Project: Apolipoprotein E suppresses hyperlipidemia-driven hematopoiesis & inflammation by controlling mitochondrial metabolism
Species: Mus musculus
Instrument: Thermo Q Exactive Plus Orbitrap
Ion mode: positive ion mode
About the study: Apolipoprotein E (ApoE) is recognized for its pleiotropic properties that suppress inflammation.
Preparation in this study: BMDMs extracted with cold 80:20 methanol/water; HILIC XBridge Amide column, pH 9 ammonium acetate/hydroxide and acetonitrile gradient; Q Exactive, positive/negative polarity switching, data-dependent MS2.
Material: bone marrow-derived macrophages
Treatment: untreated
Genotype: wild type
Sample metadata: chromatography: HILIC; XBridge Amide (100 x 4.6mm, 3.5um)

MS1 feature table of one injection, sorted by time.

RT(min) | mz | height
14.91 | 129.1386 | 3.4e5
14.91 | 183.1101 | 6.6e4
14.93 | 148.1099 | 3.3e5
14.93 | 556.1371 | 1.6e5
14.93 | 161.1205 | 1.0e5
14.93 | 147.1621 | 7.2e4
14.93 | 83.0629 | 6.6e4
14.93 | 300.2167 | 6.0e4
14.96 | 129.1023 | 1.1e6
14.96 | 114.0663 | 9.8e5
14.96 | 119.1179 | 7.0e5
14.96 | 84.0808 | 5.5e5
14.96 | 68.1272 | 4.1e5
14.96 | 147.1072 | 2.9e5
14.96 | 68.1267 | 2.1e5
14.96 | 180.1050 | 1.0e5
14.96 | 377.0959 | 6.5e4
14.96 | 399.1442 | 6.2e4
14.96 | 73.0761 | 5.4e4
14.99 | 635.1402 | 1.2e6
14.99 | 369.2492 | 5.6e5
14.99 | 162.1255 | 1.5e5
14.99 | 161.1355 | 1.3e5
14.99 | 252.1442 | 1.1e5
14.99 | 759.2626 | 9.5e4
14.99 | 185.1284 | 6.6e4
14.99 | 170.0926 | 6.0e4
14.99 | 466.2329 | 5.6e4
14.99 | 89.0709 | 5.2e4
15.02 | 307.0832 | 1.7e5
15.02 | 258.1102 | 7.0e4
15.02 | 132.0770 | 6.2e4
15.05 | 175.1086 | 5.3e5
15.05 | 651.1139 | 4.0e5
15.05 | 669.0782 | 1.4e5
15.05 | 671.0739 | 9.6e4
15.05 | 370.2082 | 7.0e4
15.05 | 396.1983 | 6.6e4
15.05 | 208.1180 | 5.7e4
15.07 | 161.1215 | 1.8e5
15.07 | 657.1222 | 1.7e5
15.07 | 446.1353 | 1.3e5
15.07 | 673.0968 | 1.2e5
15.07 | 408.2337 | 1.1e5
15.07 | 423.1982 | 7.1e4
15.07 | 83.0577 | 6.5e4
15.10 | 337.8989 | 9.0e4
15.10 | 354.9256 | 7.0e4
15.10 | 679.1027 | 5.8e4
15.10 | 175.2016 | 5.0e4
15.13 | 112.1121 | 6.3e4
15.16 | 631.0803 | 1.0e5
15.16 | 432.1793 | 4.9e4
15.19 | 484.9755 | 4.8e5
15.19 | 506.9579 | 4.3e5
15.19 | 522.9318 | 2.0e5
15.19 | 528.9399 | 1.2e5
15.19 | 523.9713 | 5.0e4
15.24 | 544.9144 | 8.9e4
15.33 | 775.2099 | 3.8e5
15.33 | 331.1473 | 7.6e4
15.33 | 251.1602 | 7.4e4
15.33 | 262.9822 | 6.5e4
15.33 | 797.1915 | 5.3e4
15.36 | 309.1654 | 8.6e5
15.39 | 185.9903 | 6.6e4
15.56 | 201.9642 | 6.2e4
15.67 | 505.9742 | 1.4e5
15.70 | 483.9917 | 8.0e5
15.70 | 521.9480 | 6.5e4
15.84 | 206.6537 | 9.7e4
15.93 | 142.9481 | 8.4e4
15.96 | 206.1519 | 4.7e5
15.99 | 523.9979 | 9.4e5
15.99 | 545.9798 | 1.6e5
15.99 | 561.9536 | 8.0e4
15.99 | 541.0246 | 7.6e4
16.02 | 705.0291 | 1.1e5
16.16 | 298.1872 | 1.7e5
16.16 | 310.1871 | 5.4e4
16.37 | 64.0172 | 5.4e4
16.57 | 325.1604 | 5.8e5
16.83 | 434.8917 | 7.0e4
17.03 | 90.0550 | 1.5e6
17.18 | 90.0550 | 1.4e6
17.35 | 345.0974 | 7.3e4
17.44 | 303.0868 | 1.1e5
17.47 | 301.0711 | 7.5e4
17.47 | 261.0766 | 6.3e4
17.47 | 263.0942 | 5.2e4
17.59 | 263.0558 | 6.1e4
17.68 | 827.9200 | 5.8e5
17.68 | 828.4209 | 5.1e5
17.68 | 710.0758 | 3.4e5
17.68 | 709.9324 | 3.2e5
17.68 | 710.2192 | 2.6e5
17.68 | 827.7528 | 2.1e5
17.68 | 828.7544 | 2.0e5
17.68 | 710.3619 | 1.3e5
17.68 | 709.6456 | 1.3e5
17.68 | 834.4108 | 8.7e4
17.68 | 834.5784 | 6.5e4
17.68 | 621.4420 | 5.2e4
17.71 | 90.0550 | 1.4e6
17.71 | 828.0868 | 7.2e5
17.71 | 709.7894 | 3.0e5
17.71 | 330.0977 | 1.8e5
17.71 | 710.5056 | 8.7e4
17.71 | 473.1349 | 8.5e4
17.71 | 291.0872 | 5.0e4
17.79 | 855.0945 | 5.5e4
17.94 | 830.7526 | 1.3e5
17.94 | 830.5854 | 1.0e5
17.94 | 712.3596 | 8.1e4
17.94 | 831.0864 | 7.8e4
17.94 | 712.2182 | 6.4e4
